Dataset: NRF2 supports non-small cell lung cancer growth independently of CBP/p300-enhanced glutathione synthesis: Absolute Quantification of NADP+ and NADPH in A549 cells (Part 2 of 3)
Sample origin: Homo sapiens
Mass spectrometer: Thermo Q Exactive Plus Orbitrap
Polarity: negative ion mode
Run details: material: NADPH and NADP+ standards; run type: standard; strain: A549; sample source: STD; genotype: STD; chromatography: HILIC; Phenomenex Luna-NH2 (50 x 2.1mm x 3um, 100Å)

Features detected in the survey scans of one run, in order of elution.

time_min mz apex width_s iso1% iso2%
5.10 154.942 1.4e5 23 - -
5.11 155.002 3.9e5 5 - -
5.11 175.043 9.1e5 2 - -
5.12 76.970 3.0e5 3 - -
5.12 141.012 2.8e5 6 - -
5.13 141.013 2.6e5 2 - -
5.13 172.951 9.0e4 7 - -
5.13 172.951 8.1e4 7 - -
5.13 141.028 4.0e4 6 - -
5.13 217.023 3.5e4 12 - -
5.15 156.944 1.2e6 2 - -
5.15 175.043 1.0e6 4 - -
5.15 132.982 4.3e5 2 - -
5.16 91.030 3.1e4 6 - -
5.16 142.020 1.5e6 1 - -
5.16 76.970 3.0e5 1 - -
5.17 61.021 6.9e4 3 - -
5.18 156.944 1.2e6 1 - -
5.18 94.981 1.1e6 4 - -
5.18 155.002 3.6e5 1 - -
5.19 142.020 1.5e6 3 19 -
5.19 73.030 4.1e5 7 - -
5.19 232.913 3.0e4 7 - -
5.20 141.029 3.8e4 11 - -
5.20 217.026 3.2e4 4 - -
5.20 154.942 1.3e5 7 - -
5.22 76.970 3.3e5 3 - -
5.23 141.012 2.8e5 6 - -
5.23 156.944 1.2e6 6 - -
5.23 216.980 2.9e4 9 - -
5.24 96.978 3.5e4 51 - -
5.25 61.988 1.0e6 11 - -
5.25 76.970 3.6e5 4 - -
5.25 175.043 9.5e5 15 - -
5.26 132.982 4.2e5 4 - -
5.26 94.981 1.2e6 4 - -
5.26 299.013 3.0e4 3 - -
5.27 376.045 2.8e4 8 - -
5.28 225.004 1.5e5 7 - -
5.28 73.030 3.9e5 2 - -
5.29 73.030 3.9e5 1 - -
5.30 142.020 1.5e6 2 - -
5.30 141.012 3.1e5 7 - -
5.30 68.996 1.1e5 7 - -
5.30 172.952 8.4e4 5 - -
5.30 172.950 8.2e4 9 - -
5.30 216.986 6.0e4 33 - -
5.30 173.962 3.8e4 18 - -
5.32 143.021 3.3e5 4 - -
5.32 141.012 2.8e5 8 - -
5.32 216.983 4.1e4 14 - -
5.33 94.981 1.1e6 2 - -
5.33 132.982 4.3e5 7 - -
5.33 275.935 3.2e4 9 - -
5.34 68.996 1.1e5 2 - -
5.34 172.965 7.7e4 10 - -
5.34 142.020 1.6e6 3 - -
5.35 141.028 4.1e4 12 - -
5.35 89.025 1.7e5 33 - -
5.36 94.981 1.2e6 2 - -
5.36 73.030 4.2e5 4 - -
5.37 76.970 3.2e5 4 - -
5.37 154.942 1.3e5 7 - -
5.37 172.950 8.9e4 14 - -
5.37 141.001 2.9e4 9 - -
5.38 76.970 3.0e5 3 - -
5.38 68.996 1.2e5 9 - -
5.38 141.030 3.3e4 8 - -
5.38 216.977 3.0e4 6 - -
5.39 99.007 2.1e5 7 - -
5.39 142.020 1.6e6 3 - -
5.41 76.970 3.5e5 5 - -
5.41 216.983 3.2e4 7 - -
5.42 94.981 1.2e6 3 - -
5.42 61.988 9.8e5 3 - -
5.42 172.968 3.1e4 3 - -
5.43 156.944 1.1e6 4 - -
5.43 202.030 3.0e4 7 - -
5.44 172.966 7.6e4 13 - -
5.44 216.980 2.9e4 3 - -
5.45 94.981 1.1e6 3 - -
5.45 61.988 1.0e6 7 - -
5.45 132.982 4.7e5 7 - -
5.45 73.030 4.1e5 5 - -
5.45 173.961 3.5e4 8 - -
5.45 299.013 3.3e4 7 - -
5.46 156.944 1.2e6 3 - -
5.48 143.021 2.9e5 6 - -
5.48 94.981 1.2e6 1 - -
5.48 175.043 9.5e5 8 - -
5.48 76.970 3.2e5 5 - -
5.49 73.030 4.1e5 2 - -
5.49 141.023 2.7e5 34 - -
5.52 217.027 2.7e4 6 - -
5.52 156.944 1.1e6 2 - -
5.52 94.981 1.1e6 3 - -
5.52 141.012 2.6e5 10 - -
5.52 154.941 1.3e5 9 - -
5.52 68.996 1.0e5 3 - -
5.55 73.030 4.0e5 4 - -
5.56 94.981 1.1e6 3 - -
5.56 61.988 9.2e5 2 - -
5.58 141.033 3.5e4 10 - -
5.58 217.036 3.2e4 11 - -
5.59 141.012 2.8e5 8 - -
5.59 141.012 2.7e5 8 - -
5.59 132.982 4.5e5 3 - -
5.59 172.952 8.3e4 5 - -
5.60 76.970 3.2e5 3 - -
5.60 232.913 2.7e4 6 - -
5.61 172.966 7.8e4 10 - -
5.62 156.944 1.2e6 2 - -
5.62 175.043 9.7e5 3 - -
5.62 73.030 4.2e5 3 - -
5.63 94.981 1.2e6 3 - -
5.63 61.988 9.6e5 4 - -
5.63 76.970 3.3e5 2 - -
5.63 143.021 3.1e5 6 - -
5.63 68.996 1.1e5 32 - -
5.63 243.033 4.1e4 6 - -
5.63 299.013 3.4e4 5 - -
5.63 172.968 3.2e4 3 - -
5.63 172.950 8.8e4 31 - -
5.63 173.962 3.0e4 7 - -
5.65 142.020 1.5e6 2 - -
5.66 141.030 3.2e4 6 - -
5.66 412.950 2.9e4 2 - -
5.67 285.040 3.8e4 8 - -
5.67 330.893 3.0e4 14 - -
5.68 142.020 1.5e6 1 - -
5.69 73.030 4.0e5 3 - -
5.69 143.021 3.0e5 9 - -
5.70 94.981 1.1e6 4 - -
5.70 76.970 3.0e5 1 - -
5.73 156.944 1.1e6 2 - -
5.76 154.942 1.3e5 11 - -
5.76 61.021 6.8e4 5 - -
5.76 173.962 3.2e4 5 - -
5.76 156.944 1.2e6 3 - -
5.76 172.966 7.4e4 13 - -
5.80 175.043 9.6e5 11 - -
5.80 99.007 2.3e5 2 - -
5.80 216.979 3.1e4 5 - -
5.81 156.944 1.3e6 2 - -
5.81 61.988 9.9e5 14 - -
5.81 696.989 3.1e4 8 - -
5.82 94.981 1.2e6 7 - -
5.82 73.030 4.2e5 14 - -
5.82 250.360 3.4e4 1 - -
5.82 76.970 2.7e5 3 - -
5.83 232.937 2.7e4 7 - -
5.84 156.944 1.1e6 1 - -
5.84 120.022 3.0e4 3 - -
5.84 175.043 9.7e5 2 - -
5.84 90.972 7.3e4 209 - -
5.85 94.981 1.1e6 2 - -
5.85 143.021 3.0e5 8 - -
5.85 209.041 6.3e4 9 - -
5.85 60.020 4.0e4 3 - -
5.85 154.956 9.6e4 4 - -
5.85 421.095 4.8e4 9 - -
5.85 217.026 3.4e4 10 - -
5.86 61.021 6.6e4 5 - -
5.86 216.986 6.3e4 60 - -
5.87 142.020 1.5e6 1 - -
5.87 419.089 1.2e6 9 - -
5.87 141.012 3.2e5 15 7 -
5.87 154.941 1.6e5 17 - -
5.87 232.913 3.3e4 2 - -
5.87 375.099 3.0e4 14 - -
5.89 420.092 2.8e5 9 - -
5.89 216.982 4.2e4 2 - -
5.89 96.978 3.3e4 61 - -
5.90 142.020 1.5e6 3 - -
5.90 299.013 3.6e4 5 - -
5.90 94.981 1.1e6 4 - -
5.91 173.962 3.0e4 5 - -
5.91 132.982 4.5e5 5 - -
5.91 172.966 6.9e4 6 - -
5.91 60.020 4.6e4 2 - -
5.91 442.980 4.5e4 126 - -
5.94 141.012 3.3e5 14 - -
5.94 216.983 3.8e4 3 - -
5.94 217.023 4.3e4 25 - -
5.95 94.981 1.1e6 4 - -
5.96 156.944 1.1e6 2 - -
5.96 562.961 3.3e4 5 - -
5.97 89.025 1.8e5 44 - -
5.97 172.966 6.9e4 7 - -
5.97 232.937 2.7e4 8 - -
5.98 352.858 3.3e4 40 - -
5.98 61.988 9.7e5 7 - -
5.99 156.944 1.2e6 9 - -
5.99 141.012 2.9e5 6 - -
5.99 216.973 2.8e4 12 - -
6.00 76.970 3.2e5 7 - -
6.00 141.012 2.9e5 7 - -
6.00 94.981 1.1e6 1 - -
6.00 61.988 1.0e6 3 - -
6.00 73.030 4.2e5 5 - -
6.00 116.929 2.5e5 67 - -
6.01 132.982 4.6e5 15 - -
6.01 141.023 2.9e5 18 - -
6.01 99.007 2.2e5 4 - -
6.02 172.966 8.8e4 4 - -
6.03 94.981 1.1e6 1 - -
6.03 448.846 2.8e4 5 - -
6.03 371.538 3.3e4 8 - -
6.04 216.983 4.0e4 5 - -
6.05 175.043 1.0e6 23 - -
6.05 172.970 2.7e4 6 - -
6.06 116.929 2.5e5 42 - -
6.06 410.585 5.0e4 4 - -
6.07 73.030 4.0e5 4 - -
6.08 141.012 3.0e5 8 - -
6.08 172.952 8.1e4 5 - -
6.08 94.981 1.1e6 4 - -
6.08 61.988 9.6e5 3 - -
6.08 143.021 3.0e5 4 - -
6.08 172.966 7.6e4 2 - -
6.08 232.937 2.7e4 3 - -
6.09 141.012 2.8e5 8 - -
6.11 474.843 2.8e4 5 - -
6.11 521.007 1.4e5 9 - -
6.12 94.981 1.1e6 1 - -
6.12 542.990 2.9e4 9 - -
6.12 73.030 4.5e5 4 - -
6.12 76.970 3.4e5 2 - -
6.13 61.988 9.8e5 3 - -
6.13 141.012 2.9e5 8 4 4
6.15 94.981 1.1e6 2 - -
6.15 99.007 2.3e5 8 - -
6.15 216.989 1.1e5 221 - -
6.15 253.075 2.7e4 22 - -
6.17 156.944 1.1e6 2 - -
6.17 94.981 1.1e6 1 - -
6.17 76.970 2.7e5 1 - -
6.17 172.965 7.2e4 9 - -
6.18 68.996 1.2e5 8 - -
6.18 216.982 4.1e4 11 - -
6.19 172.951 7.9e4 19 - -
6.20 76.970 3.1e5 1 - -
6.20 173.962 3.8e4 17 - -
6.21 156.944 1.1e6 3 - -
6.22 94.981 1.1e6 3 - -
6.22 76.970 3.2e5 2 - -
6.23 250.361 3.4e4 3 - -
6.24 141.012 3.0e5 11 - -
6.24 172.951 7.4e4 6 - -
6.26 142.020 1.6e6 5 - -
6.26 156.944 1.3e6 2 - -
6.26 94.981 1.1e6 2 - -
6.26 175.043 1.0e6 5 - -
6.26 419.089 5.0e5 20 24 5
6.26 132.982 4.6e5 2 - -
6.26 172.966 7.2e4 10 - -
6.28 216.983 4.6e4 8 - -
6.28 217.027 3.8e4 6 - -
6.29 94.981 1.1e6 3 - -
6.29 61.988 9.7e5 4 - -
6.29 132.982 4.7e5 2 3 -
6.29 73.030 4.1e5 4 - -
6.29 76.970 3.1e5 3 - -
6.29 141.023 2.4e5 27 - -
6.30 60.020 4.5e4 4 - -
6.31 173.962 3.4e4 2 - -
6.32 61.988 9.5e5 1 - -
6.32 172.950 7.2e4 6 - -
6.34 154.942 1.3e5 7 - -
6.34 76.970 3.0e5 1 - -
6.34 447.084 3.2e4 9 - -
6.35 155.947 1.6e6 3 - -
6.35 172.951 8.5e4 6 - -
6.35 540.002 3.1e4 9 - -
6.36 73.030 4.1e5 3 - -
6.36 141.012 3.0e5 13 8 -
6.36 243.368 2.8e4 7 - -
6.36 720.949 2.7e4 8 - -
6.37 94.981 1.2e6 4 - -
6.37 61.988 9.7e5 4 - -
6.37 132.982 4.5e5 4 - -
6.37 156.944 1.1e6 2 - -
6.37 76.970 3.1e5 3 - -
6.39 175.043 9.8e5 23 - -
6.39 73.030 3.8e5 2 - -
6.39 156.944 1.1e6 2 - -
6.39 94.981 1.1e6 2 - -
6.39 76.970 2.9e5 1 - -
6.41 155.947 1.6e6 3 - -
6.41 76.970 3.2e5 2 - -
6.42 209.041 5.3e4 11 - -
6.43 94.981 1.1e6 2 - -
6.44 143.021 2.9e5 4 - -
6.45 132.982 4.7e5 2 2 -
6.45 299.013 2.9e4 5 - -
6.47 172.952 6.8e4 3 - -
6.47 216.982 4.1e4 12 - -
6.47 142.020 1.6e6 4 18 -
6.47 156.944 1.1e6 3 - -
6.47 172.965 7.5e4 5 - -
6.48 94.981 1.1e6 3 - -
6.48 172.966 6.7e4 5 - -
6.50 73.030 4.3e5 7 - -
6.50 61.988 9.7e5 4 - -
6.51 94.981 1.1e6 2 - -
6.51 132.982 4.5e5 8 - -
6.51 172.951 7.3e4 8 - -
6.51 156.944 1.0e6 1 - -
6.53 143.021 2.8e5 3 - -
6.54 156.944 1.1e6 7 - -
6.54 94.981 1.0e6 1 - -
6.56 94.981 1.1e6 3 - -
6.56 61.988 1.0e6 5 - -
6.56 141.012 3.3e5 7 - -
6.56 76.970 3.2e5 3 - -
6.56 172.951 8.2e4 3 - -
6.56 216.986 7.3e4 40 - -
6.56 232.913 3.0e4 3 - -
6.59 217.026 3.0e4 6 - -
6.59 155.947 1.5e6 2 - -
6.59 73.030 4.3e5 7 - -
6.59 143.021 3.1e5 4 - -
6.59 172.965 6.0e4 7 - -
6.61 172.951 7.7e4 5 - -
6.61 132.982 4.7e5 6 - -
6.62 155.947 1.5e6 2 - -
6.62 141.033 3.1e4 4 - -
6.62 216.971 2.7e4 8 - -
6.63 94.981 1.2e6 4 - -
6.63 143.021 3.4e5 3 - -
6.64 172.968 3.0e4 4 - -
6.64 531.000 2.7e4 16 - -
6.67 156.944 1.0e6 2 - -
6.67 141.028 4.2e4 15 - -
6.68 94.981 1.1e6 1 - -
6.68 61.988 9.8e5 6 - -
6.69 141.012 3.0e5 6 11 -
6.70 172.950 7.5e4 9 - -
6.71 141.030 4.7e4 3 - -
6.71 217.027 4.2e4 3 - -
6.71 175.043 9.2e5 2 - -
6.71 172.966 7.6e4 12 - -
6.72 132.982 4.5e5 2 - -
6.72 76.970 3.2e5 6 - -
6.72 141.013 2.8e5 5 - -
6.73 94.981 1.1e6 4 - -
6.73 61.988 1.0e6 2 - -
6.73 156.944 1.1e6 5 - -
6.73 73.030 3.9e5 3 - -
6.74 73.030 4.3e5 5 - -
6.76 142.020 1.6e6 2 - -
6.76 175.043 9.9e5 6 - -
6.76 141.012 2.8e5 5 - -
6.76 116.929 2.2e5 3 - -
6.76 172.951 8.4e4 4 - -
6.77 141.013 2.6e5 3 - -
6.78 132.982 4.5e5 6 - -
6.79 216.983 4.1e4 10 - -
6.79 311.956 3.1e4 7 - -
6.80 155.952 2.7e4 18 - -
6.80 173.962 3.5e4 10 - -
6.81 117.020 6.3e4 97 - -
6.82 141.012 2.6e5 4 - -
6.82 99.007 2.2e5 11 - -
6.83 156.944 1.2e6 4 - -
6.83 143.021 3.0e5 3 - -
6.83 216.983 3.6e4 3 - -
6.84 61.988 9.8e5 4 - -
6.84 132.982 4.7e5 3 - -
6.84 76.970 3.3e5 5 - -
6.86 116.929 2.4e5 17 - -
6.86 330.947 6.9e4 294 - -
6.88 143.021 3.1e5 5 - -
6.89 141.030 3.6e4 5 - -
6.89 217.026 3.3e4 4 - -
6.89 73.030 4.2e5 4 - -
6.90 142.020 1.6e6 3 - -
6.90 61.988 9.6e5 4 - -
6.90 132.982 4.5e5 3 - -
6.92 94.981 1.1e6 11 - -
6.92 175.043 9.9e5 7 - -
6.92 132.982 4.5e5 2 - -
6.92 172.951 8.6e4 17 - -
6.92 172.966 6.8e4 9 - -
6.93 156.944 1.1e6 2 - -
6.93 375.996 1.4e5 371 - -
6.93 173.962 3.3e4 12 - -
6.93 726.966 3.5e4 12 - -
6.94 217.023 4.5e4 7 - -
6.94 141.028 4.4e4 5 - -
6.94 243.368 2.7e4 6 - -
6.96 156.944 1.1e6 2 - -
6.96 94.981 1.0e6 2 - -
6.97 61.021 4.8e4 1 - -
6.97 60.020 3.7e4 1 - -
6.98 94.981 1.1e6 5 - -
6.98 143.021 3.1e5 4 - -
6.98 155.947 1.6e6 2 - -
6.99 216.982 3.9e4 13 - -
6.99 156.944 1.1e6 2 - -
